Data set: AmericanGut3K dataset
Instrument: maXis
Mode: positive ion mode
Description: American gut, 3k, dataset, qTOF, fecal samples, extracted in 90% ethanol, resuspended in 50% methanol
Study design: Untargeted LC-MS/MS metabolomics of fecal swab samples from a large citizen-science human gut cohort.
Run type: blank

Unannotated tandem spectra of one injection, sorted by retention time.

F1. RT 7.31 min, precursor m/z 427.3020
     mass INTENSITY
 162.1358        45
 171.1473        52
 196.1145        30
 218.9009        53
 233.1539        52
 263.0095        59
 285.8169        33
 286.8148        35
 369.3712        57
 375.1732        47
 403.2491        45
 408.8825        48
 410.3247        30
 425.3625        48
 427.3015      1000

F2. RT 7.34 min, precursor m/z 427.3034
     mass INTENSITY
 165.0972        57
 219.1732        73
 265.2488        43
 284.8231        47
 298.2679        53
 305.1661        35
 311.9453        45
 336.3191        53
 337.3115        45
 407.3141        31
 425.6685        31
 427.3029      1000

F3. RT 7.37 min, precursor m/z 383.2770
     mass INTENSITY
 119.0855        67
 261.2709        65
 375.2910       111
 381.3351        43
 383.2742      1000

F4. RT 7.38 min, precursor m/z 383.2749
     mass INTENSITY
 109.1030        39
 143.0798        55
 159.1176        44
 194.1622        50
 260.1145        44
 363.2791        42
 363.3274        35
 367.2289        66
 381.3466        57
 383.2780      1000

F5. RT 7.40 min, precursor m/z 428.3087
     mass INTENSITY
  89.0546       247
  94.9353       152
 116.0206       202
 166.0939       139
 175.1091       222
 177.1621       127
 185.0376       127
 189.0241       215
 210.0905       158
 239.2322       240
 291.2539       272
 296.7739       127
 342.7991       152
 384.7472       120
 426.1131       177
 426.3598       114
 428.3109      1000

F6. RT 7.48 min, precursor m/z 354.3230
     mass INTENSITY
  75.0241        45
  85.1024       103
  95.0160        58
 113.0278        47
 117.0683        56
 121.0682        47
 131.9743        47
 132.0922        49
 181.1215       129
 221.1475        58
 227.1940        65
 264.2774        52
 313.2923       163
 314.3009        54
 331.3014      1000
 332.3097        92
 349.3190       114
 354.3224       280

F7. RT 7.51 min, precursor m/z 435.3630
     mass INTENSITY
  81.0720        89
  85.1017       120
  97.1054        69
  98.9836      1000
 116.9974        93
 162.9118       179
 186.2180        82
 212.2359        76
 213.0024        65
 359.2280        76
 412.7417        79
 433.2738        96
 433.3662        69

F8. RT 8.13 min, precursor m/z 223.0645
     mass INTENSITY
  75.0247       164
 152.0236       153
 155.9742       249
 156.9764       116
 162.9696       116
 190.9968       233
 193.9908       122
 201.9776        95
 207.0353       296
 209.0109       767
 223.0663      1000

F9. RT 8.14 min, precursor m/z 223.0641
     mass INTENSITY
 121.0680       209
 123.1157       231
 135.9753       216
 137.9629       373
 141.9331       261
 151.0276       164
 155.9760       448
 169.8769       172
 177.9567       209
 182.9590       187
 191.0012       620
 191.9514       209
 200.9735       224
 201.9695       157
 207.0310       425
 209.0056       336
 210.9928       202
 223.0669      1000

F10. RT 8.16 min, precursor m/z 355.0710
     mass INTENSITY
  75.0266        63
  77.0052       121
 101.0453        76
 125.1351        73
 131.0891       100
 139.0778        73
 147.0809        68
 249.1541        68
 260.1275        81
 272.8797        68
 313.2895       367
 331.3016      1000
 332.2993       123
 334.3161       165
 338.1902        84
 339.4054        84
 349.3246        76
 353.4247        76

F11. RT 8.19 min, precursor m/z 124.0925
     mass INTENSITY
 123.0566        57
 123.0927       178
 124.0417       148
 124.0869      1000

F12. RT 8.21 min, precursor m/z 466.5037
     mass INTENSITY
  83.0828       105
 115.0786        82
 163.0538        71
 224.0590        88
 242.2570       133
 256.2595        54
 256.2847       116
 332.1065        85
 347.2204        85
 419.1924       126
 429.0251        78
 461.0739        65
 464.4273        68
 466.5049      1000

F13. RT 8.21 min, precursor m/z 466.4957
     mass INTENSITY
 102.0770        97
 126.0168        83
 131.0828        89
 156.1375        56
 216.0939        64
 227.2132        89
 229.0981        58
 242.2495       114
 243.2461        78
 299.0568       103
 351.1840        89
 407.2449        56
 462.1249        47
 462.9633        67
 463.4114        44
 463.4924        50
 466.5010      1000

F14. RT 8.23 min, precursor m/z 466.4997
     mass INTENSITY
  85.1004       117
 100.0817        78
 125.0907        90
 126.0269       117
 176.1429       102
 209.0123        72
 211.0122        69
 214.2211        78
 215.2310       120
 219.0692       120
 235.1375        72
 270.2901       132
 310.3138        87
 408.9846        72
 422.9312        69
 429.3828        93
 464.4166        75
 466.5014      1000

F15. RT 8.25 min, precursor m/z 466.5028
     mass INTENSITY
  85.9065        59
 114.0942        56
 149.1304        59
 169.1627        88
 192.9795        80
 223.0616        91
 227.1991        61
 240.1510        70
 240.2354        72
 299.0610        59
 302.1334        88
 359.3590       128
 424.1987        56
 431.3152        72
 438.7033        86
 464.2777        56
 464.4874        61
 466.4978      1000

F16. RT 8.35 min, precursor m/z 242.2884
     mass INTENSITY
  85.1019       135
  99.1150        32
 113.1331        32
 242.2855      1000

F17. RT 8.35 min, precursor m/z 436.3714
     mass INTENSITY
  83.0077        45
  98.9842      1000
 116.9977       127
 162.8999        49
 198.2342        40
 236.2066        40
 237.1812        42

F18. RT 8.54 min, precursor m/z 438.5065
     mass INTENSITY
  85.0645        65
  85.1015       221
  89.0615       106
  98.9838      1000
 100.9877       184
 116.9894        81
 118.0025        65
 150.1331        81
 168.0607        75
 187.1501        62
 217.9823        53
 324.2108        72
 348.2094        53
 363.1885        59
 378.3940        53
 391.7305        53
 436.3560       128
 438.5072       651

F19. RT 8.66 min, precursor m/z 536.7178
     mass INTENSITY
  99.0816       335
 115.0709       130
 117.0934      1000
 137.1064       108
 175.1316       614
 186.1288       434
 195.7988       114
 233.1774       408
 236.9438       174
 273.1862       279
 282.2799       886
 283.2801       165
 291.2191       123
 299.3120       209
 355.0932       117
 371.1027       190
 483.9380       117
 509.4125       114

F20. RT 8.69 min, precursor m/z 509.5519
     mass INTENSITY
  87.0476       236
 129.0978       157
 189.0900       300
 246.0634       414
 246.1713       186
 253.2731       229
 282.2949       164
 284.2940       379
 284.3316       264
 295.2207       186
 298.2682       193
 311.1394       157
 327.1989       164
 402.2263       179
 438.5081       214
 507.3232       321
 507.4553       279
 509.5468      1000

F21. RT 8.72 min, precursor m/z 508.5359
     mass INTENSITY
  87.0454       854
 113.0626       500
 133.0862      1000
 157.1228       604
 175.1315       500
 185.1541       479
 189.0909       979
 253.2724       583
 339.2654       479
 369.2055       542
 369.3680       833
 464.5271       437
 468.1773       458
 471.2950       604
 473.7220       604
 505.4943       583
 506.3479       917
 506.5417       437

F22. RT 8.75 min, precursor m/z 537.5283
     mass INTENSITY
 108.0876       118
 117.0935       138
 137.1054       138
 186.1223       207
 189.0933       236
 226.0464       115
 240.8907       121
 256.2643       167
 274.1988       121
 281.2974       193
 282.2774      1000
 283.2868       364
 284.2975       115
 285.0063       357
 299.3040       229
 327.2054       144
 415.3646       125
 535.5110       125

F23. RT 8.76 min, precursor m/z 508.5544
     mass INTENSITY
 108.0890        63
 115.0789        63
 155.0732        77
 175.0565        74
 183.1738        66
 206.0248        57
 242.1373        55
 255.9292        74
 256.2675        96
 291.0629        53
 293.1834        55
 353.8176        68
 371.2611        66
 504.3218        77
 506.3391        50
 506.4513       107
 506.5113        48
 508.5540      1000

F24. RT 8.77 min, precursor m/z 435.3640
     mass INTENSITY
  98.9839      1000
 116.9949       123
 198.9848        53
 267.1732       113
 433.2892        40

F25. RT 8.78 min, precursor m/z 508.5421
     mass INTENSITY
 117.0875       115
 142.0261        60
 173.0021        62
 188.0867        65
 203.8045        57
 209.1165        65
 237.9535        87
 247.0997        60
 256.2704       167
 282.2437        65
 283.1762        60
 284.3012        67
 289.2431        62
 311.2950        75
 372.1662        65
 420.3706        80
 481.8432        77
 508.5481      1000

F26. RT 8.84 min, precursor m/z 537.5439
     mass INTENSITY
  87.0468       154
  99.0798        76
 101.0585        86
 165.0889        83
 189.0922       125
 192.1117        81
 273.1866       113
 281.2925        88
 281.8394        78
 282.2773      1000
 283.2787       172
 299.0576        93
 355.0728        91
 371.0951        81
 534.3582        93
 535.3587       152
 535.5903        98
 537.5381       270

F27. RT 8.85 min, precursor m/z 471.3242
     mass INTENSITY
 101.0933        91
 115.0766        55
 123.1167        65
 125.1357       218
 133.1032        55
 175.1284        58
 184.8916        78
 188.0390        97
 293.2462        65
 299.2530        62
 307.1153        91
 362.1740        97
 427.1545        91
 433.4578        68
 469.2433        58
 469.3182        75
 469.4077       133
 471.3277      1000

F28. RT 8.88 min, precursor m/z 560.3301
     mass INTENSITY
  81.0333       729
  84.0448       966
 115.0780       474
 117.0924       746
 155.1819       492
 163.1111       441
 165.9287       610
 175.1371      1000
 206.1389       593
 215.1514       627
 226.0445       441
 244.1670       542
 263.2793       492
 273.1835       559
 298.1671       526
 327.3387       508
 523.3571       441
 539.2824       559

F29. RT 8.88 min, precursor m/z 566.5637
     mass INTENSITY
  81.0331       264
  93.0707       107
  99.0830       215
 115.0750       182
 175.1312       143
 282.2773      1000
 283.2834       130
 299.3061       130
 302.2103       248
 309.3335       127
 310.3071       811
 311.3152       173
 327.3342       104
 328.3373       101
 352.2399        98
 422.1825       107
 462.2703       111
 562.4575       101

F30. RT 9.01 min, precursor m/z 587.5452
     mass INTENSITY
  99.0806        79
 147.0996        62
 177.1667       108
 189.1666        62
 190.1320        79
 200.1248       113
 241.9458        84
 248.9157        79
 269.9357        74
 309.2838        86
 321.2120        76
 475.1895        54
 488.4122        62
 527.4840        69
 529.4709        54
 558.0112       118
 564.2313        71
 587.5524      1000

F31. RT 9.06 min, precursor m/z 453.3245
     mass INTENSITY
  89.0580       170
  95.0868       186
  98.9839       153
 146.9605       170
 177.1172       209
 186.1256        90
 187.0353      1000
 195.7643       119
 268.1797       141
 281.1878       102
 282.8232       107
 283.1519       158
 284.8217       243
 298.8134       107
 336.9096       136
 366.3520       181
 371.7175       141
 451.2312       107

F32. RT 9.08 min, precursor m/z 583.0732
     mass INTENSITY
  81.0319       408
  89.0627       241
  99.0798       615
 117.0906      1000
 175.1351       368
 186.1248       419
 215.1438       247
 247.8396       293
 255.1553       253
 280.2591       224
 282.2720       224
 310.3098       201
 371.2492       362
 389.2430       201
 431.1161       213
 570.4203       247
 580.4977       241
 581.2704       241

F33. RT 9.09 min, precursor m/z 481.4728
     mass INTENSITY
  87.0439       220
  88.0539        71
  99.0779       104
 116.9875       107
 145.0851       172
 162.9101       110
 175.1359        89
 197.2009       136
 212.2380        83
 226.2165       659
 227.2212       157
 243.2451       418
 254.2478       163
 255.2540        83
 281.2926       122
 282.2786       481
 367.1703        74
 481.4769      1000

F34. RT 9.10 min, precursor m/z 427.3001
     mass INTENSITY
  84.0440       178
 135.0835        92
 145.0988        76
 157.1047        79
 161.0638        73
 165.0902       205
 167.0684       122
 191.1868        83
 193.0812       102
 201.0902        79
 205.1190        96
 260.2400        59
 371.7207        92
 410.7688       132
 423.4593        59
 425.2507        83
 425.3037        92
 427.3049      1000

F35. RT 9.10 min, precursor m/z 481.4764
     mass INTENSITY
 131.0997       254
 144.1091       201
 170.1915       180
 198.1886       243
 203.1118       143
 225.2314       376
 226.2188      1000
 243.2425       370
 254.2453       259
 281.2896       238
 282.2781       355
 299.3057       349
 421.2300       159
 439.3138       148
 465.3325       191
 479.4286       180
 479.5132       148
 479.5426       164

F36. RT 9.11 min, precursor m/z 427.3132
     mass INTENSITY
  90.9782       333
 109.1023      1000
 117.0925       417
 123.1072       567
 135.0787       417
 137.0578       433
 151.1138       417
 153.1281       417
 165.0865       350
 167.0594       350
 169.1965       350
 183.2212       617
 197.1324       617
 319.3102       583
 379.2453       400
 402.7325       367
 409.2278       400
 425.5084       333

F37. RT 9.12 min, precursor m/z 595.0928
     mass INTENSITY
  87.0435       102
  89.0606       139
  99.0803       135
 108.0854        99
 115.0782       111
 117.0923       717
 146.1148       181
 175.1349      1000
 183.2100        99
 186.1256       385
 215.1476       190
 233.1749       325
 244.1608       172
 273.1880       154
 310.3132       536
 339.3145       111
 340.3706       142
 407.3112        99

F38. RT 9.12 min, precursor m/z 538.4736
     mass INTENSITY
  87.0415       136
 117.0941       105
 119.0859        85
 145.0825        80
 189.0941       114
 199.1470       127
 203.1314        83
 253.2633        85
 254.2435       156
 256.2616        83
 281.0471       105
 281.2909        94
 282.2815      1000
 283.2868       230
 299.3050       239
 355.0709       194
 536.6036       257
 538.4702       205

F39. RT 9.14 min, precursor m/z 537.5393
     mass INTENSITY
  87.0421       172
  93.0749        86
 175.1382        94
 189.0941       232
 206.7985        81
 221.0226        84
 273.1840       234
 280.7325       105
 281.2952       172
 282.2357       113
 282.2766      1000
 283.2830       407
 289.1969        84
 299.3056       197
 406.3684        86
 435.2216        86
 454.8054       102
 537.5417       464

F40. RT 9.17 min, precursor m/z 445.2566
     mass INTENSITY
 118.8441       195
 137.0988       156
 157.0420       208
 157.0863       123
 212.2010       136
 308.2320       201
 321.1931       162
 341.1980       364
 343.9922       117
 360.0242       123
 398.3208       123
 399.2394       325
 423.1839       117
 425.8183       130
 428.3640       149
 429.0650       117
 443.3027       773
 443.3308      1000

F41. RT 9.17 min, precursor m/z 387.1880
     mass INTENSITY
  89.0631       353
  98.1049       263
 109.1026       346
 223.0590       173
 272.1290       143
 283.1502       135
 299.0649       158
 326.9612       120
 339.3431       135
 341.1972       301
 348.3544       210
 358.8776       278
 385.2561      1000

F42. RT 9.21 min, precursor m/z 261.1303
     mass INTENSITY
 187.0737        70
 218.1217       126
 218.1486        58
 261.1320      1000

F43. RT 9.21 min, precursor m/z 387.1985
     mass INTENSITY
  91.0545        59
  96.0587        48
 117.9801        45
 123.1148        50
 174.9960        54
 193.1185        52
 223.0618        52
 243.2066        48
 273.1903        45
 339.3415        70
 340.3606        43
 341.1876        93
 385.1858        36
 385.2521       134
 385.2955       183
 385.3774        48
 387.1993      1000

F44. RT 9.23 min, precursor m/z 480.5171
     mass INTENSITY
  87.0440       179
  98.9842       168
 117.0913       113
 133.0874        93
 145.0914       113
 157.1211       100
 162.9068       100
 199.1671       110
 203.1302       144
 226.2182        82
 256.3013       100
 310.3153       100
 325.2881        79
 360.2819       131
 432.3582        79
 435.3536        76
 464.4736       124
 480.5181      1000

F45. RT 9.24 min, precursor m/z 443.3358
     mass INTENSITY
  80.9485       135
  88.0455       204
 125.0948        96
 145.0497       165
 193.1049       130
 204.1323       113
 225.0430        96
 257.1409       113
 263.1614        96
 263.7064       117
 353.2325       135
 359.0229       239
 396.2618       156
 399.2307        96
 427.3522       113
 428.3608       191
 441.2893       430
 443.3350      1000

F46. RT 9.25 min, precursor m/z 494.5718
     mass INTENSITY
  89.0560        76
 100.9900        62
 101.0716       104
 139.0238        62
 242.2880        57
 260.1850        81
 267.1762        57
 337.8098        60
 352.2327        65
 376.2462        62
 438.2127        89
 452.4124        83
 473.3056        60
 474.4845        76
 491.4531        62
 492.2965        96
 492.5321       112
 494.5667      1000

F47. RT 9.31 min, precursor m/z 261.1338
     mass INTENSITY
 159.0428        67
 259.1149        48
 261.1312      1000

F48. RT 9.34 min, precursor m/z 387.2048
     mass INTENSITY
  97.1023       206
 109.0618       206
 133.0657       206
 223.0627       169
 295.1808       154
 324.3258       198
 326.1995       132
 339.3438       265
 340.3510       162
 341.1996       265
 371.2293       191
 385.1806       154
 385.2558      1000
 385.3288       140

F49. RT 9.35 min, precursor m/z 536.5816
     mass INTENSITY
  87.0441        90
 113.1347       112
 117.0919       110
 177.1730        64
 185.1170        70
 213.9833        68
 223.0622       136
 244.0770        74
 255.2262        64
 281.2992       156
 282.2793      1000
 283.2811       174
 299.3035       280
 327.2000        74
 371.1049        68
 478.4179        74
 482.1342        68
 536.5753       470

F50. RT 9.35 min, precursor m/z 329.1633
     mass INTENSITY
 139.1535       941
 189.1579       559
 207.1200       647
 225.1068       677
 228.8916       970
 230.2527       853
 252.9795       912
 263.8887       471
 269.1701      1000
 281.8959       677
 283.1532       618
 284.1526       677
 286.3046       706

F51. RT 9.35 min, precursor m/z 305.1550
     mass INTENSITY
 129.9866        46
 149.0916        84
 189.1629       111
 199.1760        95
 244.1662       100
 303.1422        57
 305.1585      1000

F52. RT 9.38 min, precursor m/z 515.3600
     mass INTENSITY
 116.9933        62
 168.9237        90
 172.0127        79
 179.0876        59
 192.9711        73
 228.2265        62
 256.2626        67
 267.1556        70
 278.1387        67
 292.1162        81
 315.0822        53
 475.3158       101
 511.8311        96
 512.3343        96
 512.4424        59
 513.3566        53
 513.4421        59
 515.3555      1000

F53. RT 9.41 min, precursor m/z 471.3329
     mass INTENSITY
 163.1493        70
 177.1114        70
 184.8871        47
 189.0728        85
 226.2130        94
 243.1722        62
 389.2661        70
 410.3922        85
 437.3310        88
 455.4154        56
 468.5375        56
 469.2273        85
 469.3191       299
 469.3678       100
 469.4830        88
 469.5328        65
 471.3301      1000

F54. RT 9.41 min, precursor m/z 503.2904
     mass INTENSITY
  87.0434       373
 117.0921       424
 171.1417       593
 226.2088       559
 276.2284       525
 283.0308       339
 306.2515       407
 311.1847       356
 319.2151       542
 376.0793       373
 385.2493       441
 399.2275       559
 415.2216       288
 444.3090       407
 458.2860       576
 488.5153       339
 501.3283       339
 501.3924      1000

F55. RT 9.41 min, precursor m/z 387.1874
     mass INTENSITY
 159.1137       185
 171.0668       185
 220.8666       112
 281.2277       169
 283.1523       129
 341.1917       242
 343.8090       124
 372.1872       129
 385.1302       135
 385.2504      1000
 385.3016       202
 385.3431       320

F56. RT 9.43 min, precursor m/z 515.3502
     mass INTENSITY
 137.1264        60
 160.0956        70
 180.8773        98
 181.9442        55
 188.9133       130
 190.9017       133
 217.1188        48
 255.2361        63
 284.2728        58
 319.1449        60
 381.7894        63
 479.3778        53
 495.5505       103
 502.3522        58
 512.3267        63
 512.5012       130
 513.3842        63
 515.3537      1000

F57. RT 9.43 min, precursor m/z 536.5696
     mass INTENSITY
  87.0433        87
 147.1197        58
 175.1466        60
 231.8067        63
 255.2402        75
 273.1859        67
 282.2799      1000
 283.2876       272
 284.2939       169
 285.3033        81
 299.3146       173
 327.1928        60
 327.3408        63
 363.1798        71
 436.3196        83
 462.7978        60
 476.3616        63
 534.5416        71

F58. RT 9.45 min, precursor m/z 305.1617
     mass INTENSITY
  93.0693        54
 179.1104        80
 199.1736        80
 212.2430       119
 220.9464        59
 303.1442       198
 305.1581      1000

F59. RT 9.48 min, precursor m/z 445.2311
     mass INTENSITY
  80.9466        99
  87.0443        57
 125.0976        88
 161.1229        92
 215.0891       106
 294.1347        78
 359.3013        92
 367.1733        60
 399.2064        85
 443.3270      1000

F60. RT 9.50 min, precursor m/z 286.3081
     mass INTENSITY
 107.0844        69
 113.0586        63
 263.8905        54
 267.2148        93
 281.9023        90
 284.3325        51
 286.3104      1000

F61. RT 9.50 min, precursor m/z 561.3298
     mass INTENSITY
  99.0775        80
 124.0857       101
 137.0803        92
 182.1452       110
 282.2798       708
 283.2766       175
 309.3004        86
 310.3097       696
 341.3463        89
 359.2012        89
 373.1465        80
 395.2426        80
 515.3247       233
 541.4589       114
 558.4089        83
 559.3802       794
 559.5264       101
 561.3290      1000

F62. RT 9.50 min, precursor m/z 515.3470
     mass INTENSITY
  84.0435       216
  91.1220       342
  98.9864       225
  99.1179       252
 175.0140       279
 175.1110       315
 181.9456       225
 189.1567       234
 190.8985       405
 193.0845       216
 256.0491       207
 267.1733       369
 332.2748       306
 386.8539       216
 439.7184       216
 512.5162      1000
 513.3531       198
 513.4987       207

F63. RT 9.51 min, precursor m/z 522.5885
     mass INTENSITY
  98.9851        66
 190.9052       152
 228.2335        57
 256.2677       140
 261.1808        76
 291.1007        57
 299.0304        57
 437.2068        57
 440.2449        64
 443.4685        76
 452.7223        59
 480.5219       224
 481.5151       118
 519.5146        86
 520.3235        71
 520.5239        84
 520.5605        98
 522.5956      1000

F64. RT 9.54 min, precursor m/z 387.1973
     mass INTENSITY
  91.0577        81
 135.1150        86
 265.1706        51
 267.9487        56
 283.1349        51
 313.1042        58
 327.0871        58
 341.1906       157
 342.1849        71
 343.2051        63
 349.1834        53
 385.2236        51
 385.2581       185
 385.3482        84
 387.1947      1000

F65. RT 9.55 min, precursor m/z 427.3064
     mass INTENSITY
 125.1021        65
 165.0901       112
 170.1490        65
 177.0943        47
 195.1006        72
 227.1649        74
 233.1756        43
 261.0705        60
 265.2558        47
 284.1760        56
 334.2544        51
 341.1890        69
 354.3496        56
 400.1852        43
 425.2894        43
 425.4554        60
 425.4959        54
 427.3030      1000

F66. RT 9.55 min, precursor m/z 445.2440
     mass INTENSITY
  93.0726        77
 107.9659        64
 121.0896        69
 186.1995        72
 221.1990        90
 225.0392        66
 258.0501        64
 296.1288       105
 357.1779        72
 360.0280        77
 397.1948        90
 399.2379       125
 400.2370       105
 426.2138        69
 443.1671        72
 443.2980       481
 443.3318       857
 445.2441      1000

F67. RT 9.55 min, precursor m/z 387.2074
     mass INTENSITY
 149.1321       144
 313.2695       117
 327.0036        90
 339.3468       117
 341.1642        96
 341.1978       500
 342.1980       128
 371.2277       138
 379.7119       128
 381.8269       138
 385.2549      1000
 385.3811       101

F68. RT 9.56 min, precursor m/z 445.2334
     mass INTENSITY
 193.0410        39
 258.0602        39
 295.1727        39
 299.1528        41
 302.0198        43
 329.1644        51
 341.1912        47
 399.2294        37
 442.3206        53
 442.3785        60
 443.3366       394
 445.2390      1000

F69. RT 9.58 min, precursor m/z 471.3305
     mass INTENSITY
  84.0458        63
  89.0591        53
 109.1023        39
 171.1383        49
 277.2236        45
 300.9735        43
 301.0983        45
 334.3127        69
 353.1920        32
 375.1501        43
 386.0434        41
 406.3237        32
 424.3419        49
 455.2876        69
 468.3769        45
 469.3172        57
 469.4234        47
 471.3306      1000

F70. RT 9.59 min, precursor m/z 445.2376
     mass INTENSITY
 121.1021        70
 133.0858        49
 140.0465        59
 149.1281        64
 165.0805        51
 249.1356        41
 275.9886        57
 353.2303        41
 399.2401       168
 442.2291        39
 443.1964        45
 443.2974       289
 443.3377       277
 443.4445        39
 445.2400      1000

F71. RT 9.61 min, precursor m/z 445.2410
     mass INTENSITY
 107.9681        61
 109.1012        37
 155.1116        45
 165.0910        40
 205.1040        45
 255.1773        49
 269.2033        73
 316.1586        38
 341.1455        43
 341.1924        40
 397.2584        43
 400.2443        61
 429.0887        61
 431.1291        56
 442.3613        37
 443.3024        82
 443.3405       308
 445.2377      1000

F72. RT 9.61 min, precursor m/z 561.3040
     mass INTENSITY
  84.0430        93
  90.9836        59
 122.0921        59
 157.1217        65
 213.1728        99
 231.1567        72
 262.2544        68
 281.2954        61
 282.2798       309
 283.2800        97
 310.3133       388
 311.3090        61
 347.3253        79
 428.1815        68
 457.2799        97
 515.6141       111
 559.3773      1000
 559.5144       228

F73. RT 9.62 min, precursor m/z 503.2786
     mass INTENSITY
 122.0223        58
 200.1032        62
 240.2378        68
 242.2850        52
 268.2981        56
 280.2674        74
 285.7936        50
 338.1288        74
 343.1690        52
 359.2076        42
 399.2422        52
 412.7086        80
 427.8504        46
 450.4785        50
 500.2994        48
 501.3394       257
 501.3755       154
 503.2822      1000

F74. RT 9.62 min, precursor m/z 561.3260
     mass INTENSITY
  83.0872        64
  88.0410        64
 178.0789        75
 267.2652        82
 281.2943       172
 282.2784       383
 295.1584        64
 309.3240       126
 310.3064       224
 327.3370       131
 411.2759        69
 462.3710        62
 515.3211       105
 558.3745       111
 558.5483        64
 559.3810       931
 559.5128       141
 561.3238      1000
